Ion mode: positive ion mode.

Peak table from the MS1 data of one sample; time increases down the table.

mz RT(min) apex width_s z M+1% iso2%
102.128 15.74 1.3e1 13 - - -
183.973 15.74 1.2e1 5 - - -
565.554 15.75 3.6e1 4 - - -
591.571 15.75 3.1e1 7 - - -
532.488 15.75 2.8e1 17 - - -
598.541 15.75 2.2e1 3 - - -
115.971 15.75 2.0e1 4 - - -
507.471 15.75 1.9e1 4 - - -
679.688 15.75 1.6e1 9 - - -
756.746 15.75 1.0e1 4 - - -
526.538 15.75 4.8e1 26 - - -
560.520 15.75 3.8e1 14 - - -
572.512 15.75 3.0e1 3 - - -
692.708 15.75 2.7e1 11 - - -
684.661 15.75 1.6e1 7 - - -
494.815 15.75 1.0e1 5 - - -
167.990 15.75 9.1e0 6 - - -
542.568 15.76 2.2e1 5 - - -
453.790 15.76 1.8e1 4 - - -
742.695 15.76 1.3e1 7 - - -
554.560 15.77 5.2e1 5 - - -
676.676 15.77 3.8e1 11 - - -
537.516 15.77 2.9e1 14 - - -
659.629 15.77 2.2e1 7 - - -
730.714 15.77 1.5e1 3 - - -
536.520 15.78 5.0e1 28 - - -
140.999 15.78 4.8e1 22 - - -
640.588 15.78 2.4e1 4 - - -
600.550 15.78 2.4e1 8 - - -
702.682 15.78 2.2e1 3 - - -
527.543 15.78 2.1e1 6 - - -
615.570 15.78 1.8e1 5 - - -
629.579 15.78 1.8e1 10 - - -
689.673 15.78 1.5e1 7 - - -
648.641 15.79 4.9e1 13 - - -
407.341 15.79 3.8e1 4 - - -
630.592 15.79 3.8e1 5 - - -
644.607 15.79 3.6e1 5 - - -
609.617 15.79 3.6e1 11 - - -
664.670 15.79 3.4e1 3 - - -
546.512 15.79 3.0e1 8 - - -
623.634 15.79 2.9e1 10 - - -
575.543 15.79 2.7e1 4 - - -
587.535 15.79 2.5e1 4 - - -
673.644 15.79 2.4e1 4 - - -
525.529 15.79 2.3e1 13 - - -
495.477 15.79 2.1e1 7 - - -
558.506 15.79 1.9e1 4 - - -
497.485 15.79 1.9e1 2 - - -
545.476 15.79 1.7e1 5 - - -
481.314 15.79 1.2e1 3 - - -
540.555 15.80 4.6e1 18 - - -
508.500 15.80 3.2e1 5 - - -
498.503 15.80 2.7e1 3 - - -
937.577 15.80 1.8e1 5 - - -
398.229 15.80 1.4e1 4 - - -
114.018 15.80 1.4e1 8 - - -
534.506 15.80 4.3e1 25 - - -
630.605 15.80 4.2e1 10 - - -
603.564 15.80 3.2e1 6 - - -
619.600 15.80 3.2e1 7 - - -
617.571 15.80 3.0e1 3 - - -
520.491 15.80 3.0e1 13 - - -
625.650 15.80 2.1e1 3 - - -
714.696 15.80 1.8e1 5 - - -
484.384 15.80 1.5e1 4 - - -
423.349 15.80 1.2e1 3 - - -
565.545 15.81 3.5e1 3 - - -
598.621 15.81 2.7e1 7 - - -
617.582 15.81 2.6e1 7 - - -
570.604 15.81 2.4e1 9 - - -
533.487 15.81 1.8e1 9 - - -
492.454 15.81 1.7e1 8 - - -
241.896 15.81 1.1e1 5 - - -
593.581 15.82 4.7e1 11 - - -
581.591 15.82 4.0e1 5 - - -
539.541 15.82 3.7e1 15 - - -
605.577 15.82 3.5e1 4 - - -
652.678 15.82 2.8e1 8 - - -
637.639 15.82 2.7e1 3 - - -
142.996 15.82 2.5e1 4 - - -
663.670 15.82 2.4e1 7 - - -
927.247 15.82 2.2e1 4 - - -
456.457 15.82 1.8e1 5 - - -
509.501 15.82 1.5e1 9 - - -
500.516 15.82 1.2e1 3 - - -
567.566 15.83 3.6e1 10 - - -
508.491 15.83 3.3e1 17 - - -
494.482 15.83 2.0e1 5 - - -
610.620 15.84 5.3e1 5 - - -
662.658 15.84 4.1e1 8 - - -
624.637 15.84 4.1e1 4 - - -
112.519 15.84 3.9e1 15 - - -
672.635 15.84 2.9e1 5 - - -
158.968 15.84 1.5e1 4 - - -
730.704 15.84 1.1e1 4 - - -
634.631 15.85 5.1e1 7 - - -
596.612 15.85 4.7e1 39 - - -
651.657 15.85 3.0e1 7 - - -
649.647 15.85 2.7e1 4 - - -
